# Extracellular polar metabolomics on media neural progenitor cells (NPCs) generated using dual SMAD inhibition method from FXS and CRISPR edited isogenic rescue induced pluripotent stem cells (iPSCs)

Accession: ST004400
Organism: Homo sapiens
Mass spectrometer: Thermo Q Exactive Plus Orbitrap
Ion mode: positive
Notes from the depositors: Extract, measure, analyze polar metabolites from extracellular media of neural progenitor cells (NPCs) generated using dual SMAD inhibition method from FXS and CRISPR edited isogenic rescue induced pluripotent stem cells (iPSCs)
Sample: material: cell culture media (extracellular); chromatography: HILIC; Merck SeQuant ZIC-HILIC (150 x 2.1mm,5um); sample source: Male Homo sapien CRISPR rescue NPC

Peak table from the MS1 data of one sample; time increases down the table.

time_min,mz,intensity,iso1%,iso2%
0.17,175.108,5.3e4,-,-
0.17,234.185,4.4e4,-,-
0.17,199.083,4.3e4,-,-
0.17,215.158,4.2e4,-,-
0.19,198.075,3.2e4,-,-
0.22,178.131,6.9e4,-,-
0.22,663.452,5.2e4,-,-
0.24,283.175,4.5e4,-,-
0.24,175.119,4.0e4,-,-
0.27,189.066,5.4e4,-,-
0.27,87.044,4.9e4,-,-
0.27,215.081,4.8e4,-,-
0.27,116.090,4.8e4,-,-
0.27,282.119,4.7e4,-,-
0.27,97.029,4.3e4,-,-
0.29,123.067,5.7e4,-,-
0.29,174.076,4.5e4,-,-
0.29,176.070,4.4e4,-,-
0.29,172.133,3.6e4,-,-
0.31,360.362,5.3e4,-,-
0.34,113.090,5.1e4,-,-
0.34,117.066,5.1e4,-,-
0.34,165.077,4.6e4,-,-
0.34,216.087,4.4e4,-,-
0.36,137.071,2.0e5,-,-
0.36,365.140,5.3e4,-,-
0.36,319.072,4.5e4,-,-
0.36,284.196,4.2e4,-,-
0.39,136.067,7.6e4,-,-
0.39,214.099,6.9e4,-,-
0.39,163.050,4.9e4,-,-
0.39,223.064,4.7e4,-,-
0.39,452.880,4.1e4,-,-
0.39,129.055,3.5e4,-,-
0.41,277.104,6.1e4,-,-
0.41,234.038,5.3e4,-,-
0.41,375.937,4.8e4,-,-
0.41,129.139,4.3e4,-,-
0.43,283.175,6.5e4,-,-
0.43,182.165,5.2e4,-,-
0.43,184.144,3.9e4,-,-
0.43,204.113,3.9e4,-,-
0.43,476.306,3.8e4,-,-
0.46,217.118,4.6e4,-,-
0.46,130.097,4.5e4,-,-
0.46,170.092,4.4e4,-,-
0.46,196.133,3.7e4,-,-
0.48,178.133,8.6e4,-,-
0.48,136.067,7.6e4,-,-
0.48,150.074,4.3e4,-,-
0.48,215.139,4.1e4,-,-
0.51,239.211,4.9e4,-,-
0.51,72.045,4.6e4,-,-
0.51,196.097,4.4e4,-,-
0.53,164.070,4.5e4,-,-
0.58,234.185,4.9e4,-,-
0.60,207.113,6.1e4,-,-
0.60,369.428,4.7e4,-,-
0.60,175.119,4.6e4,-,-
0.60,192.088,4.2e4,-,-
0.60,199.083,3.5e4,-,-
0.63,118.082,1.1e5,-,-
0.63,122.060,5.9e4,-,-
0.63,184.181,5.6e4,-,-
0.63,235.107,4.5e4,-,-
0.65,130.164,6.3e4,-,-
0.65,198.001,5.8e4,-,-
0.65,223.165,4.3e4,-,-
0.68,207.088,5.8e4,-,-
0.68,196.133,4.5e4,-,-
0.68,227.139,4.0e4,-,-
0.70,116.090,5.2e4,-,-
0.70,365.157,5.0e4,-,-
0.70,321.131,4.7e4,-,-
0.70,168.138,4.3e4,-,-
0.70,89.060,4.3e4,-,-
0.70,248.113,4.2e4,-,-
0.72,131.156,5.0e4,-,-
0.72,156.991,4.7e4,-,-
0.72,375.937,4.5e4,-,-
0.75,409.183,4.2e4,-,-
0.77,344.227,6.6e4,-,-
0.77,243.980,3.8e4,-,-
0.80,130.154,9.6e4,-,-
0.80,136.056,7.6e4,-,-
0.80,171.138,5.5e4,-,-
0.80,120.081,5.1e4,-,-
0.80,164.057,5.0e4,-,-
0.80,280.983,5.0e4,-,-
0.80,104.037,4.5e4,-,-
0.80,200.058,4.4e4,-,-
0.80,123.051,4.3e4,-,-
0.80,73.085,4.2e4,-,-
0.80,124.041,3.5e4,-,-
0.82,140.070,1.3e5,-,-
0.82,118.082,1.2e5,-,-
0.82,72.045,6.9e4,-,-
0.82,150.074,4.9e4,-,-
0.84,182.048,9.4e4,-,-
0.84,154.072,6.9e4,-,-
0.84,129.139,5.6e4,-,-
0.84,187.144,5.6e4,-,-
0.84,196.097,4.6e4,-,-
0.84,208.133,4.5e4,-,-
0.84,280.121,3.9e4,-,-
0.87,192.175,1.3e5,-,-
0.87,117.066,5.6e4,-,-
0.87,180.065,3.6e4,-,-
0.89,157.170,8.5e4,-,-
0.89,181.108,5.7e4,-,-
0.89,100.051,5.5e4,-,-
0.89,174.112,5.1e4,-,-
0.89,130.106,4.4e4,-,-
0.89,282.120,4.4e4,-,-
0.92,206.081,4.9e4,-,-
0.92,181.133,4.3e4,-,-
0.92,131.165,4.1e4,-,-
0.94,193.155,5.3e4,-,-
0.94,203.081,4.9e4,-,-
0.99,259.190,6.6e4,-,-
0.99,240.113,5.4e4,-,-
0.99,300.201,5.2e4,-,-
0.99,164.070,5.0e4,-,-
1.01,140.070,1.2e5,-,-
1.01,209.128,6.3e4,-,-
1.01,222.149,5.6e4,-,-
1.01,319.072,3.8e4,-,-
1.01,172.112,3.6e4,-,-
1.04,151.098,1.1e5,-,-
1.04,198.149,7.5e4,-,-
1.04,209.013,5.5e4,-,-
1.04,184.097,5.0e4,-,-
1.04,213.113,4.8e4,-,-
1.04,248.113,4.6e4,-,-
1.04,87.044,4.3e4,-,-
1.04,186.222,4.1e4,-,-
1.06,189.066,4.1e4,-,-
1.08,203.139,6.7e4,-,-
1.08,235.080,5.4e4,-,-
1.08,241.118,4.4e4,-,-
1.11,183.076,8.0e4,-,-
1.11,261.087,6.1e4,-,-
1.11,224.139,4.4e4,-,-
1.13,409.271,5.3e4,-,-
1.13,432.280,4.5e4,-,-
1.16,94.930,1.6e5,-,-
1.16,136.067,6.2e4,-,-
1.16,213.232,5.8e4,-,-
1.16,165.077,5.4e4,-,-
1.16,214.984,5.3e4,-,-
1.16,140.034,4.6e4,-,-
1.16,192.065,4.1e4,-,-
1.18,100.051,6.0e4,-,-
1.18,259.190,4.1e4,-,-
1.20,205.097,5.1e4,-,-
1.20,180.077,4.5e4,-,-
1.23,365.105,5.4e4,-,-
1.23,129.055,5.2e4,-,-
1.23,228.123,4.9e4,-,-
1.25,118.082,1.1e5,-,-
1.25,127.050,8.2e4,-,-
1.25,206.129,6.2e4,-,-
1.25,215.139,5.6e4,-,-
1.25,150.091,5.5e4,-,-
1.25,128.090,5.0e4,-,-
1.25,268.089,4.6e4,-,-
1.28,130.123,3.5e5,-,-
1.28,112.112,5.6e4,-,-
1.28,164.057,5.5e4,-,-
1.28,176.071,5.2e4,-,-
1.28,223.065,4.6e4,-,-
1.28,353.145,4.4e4,-,-
1.28,228.134,4.3e4,-,-
1.30,136.067,6.3e4,-,-
1.32,240.109,6.0e4,-,-
1.32,234.185,4.6e4,-,-
1.35,208.022,9.9e4,-,-
1.35,209.096,9.2e4,-,-
1.35,83.086,3.7e4,-,-
1.37,196.133,5.5e4,-,-
1.37,174.077,5.5e4,-,-
1.37,177.139,4.5e4,-,-
1.37,198.001,4.1e4,-,-
1.37,142.159,3.8e4,-,-
1.40,206.154,3.8e5,14,-
1.40,132.056,5.9e4,-,-
1.40,198.112,5.8e4,-,-
1.40,282.119,4.3e4,-,-
1.42,150.077,2.2e5,-,-
1.42,337.296,7.2e4,-,-
1.42,104.037,5.5e4,-,-
1.42,208.133,4.8e4,-,-
1.44,332.331,3.0e5,-,-
1.44,136.067,7.8e4,-,-
1.44,122.086,6.4e4,-,-
1.44,89.060,5.6e4,-,-
1.44,245.113,5.5e4,-,-
1.44,453.209,5.5e4,-,-
1.44,207.113,5.4e4,-,-
1.44,143.034,4.1e4,-,-
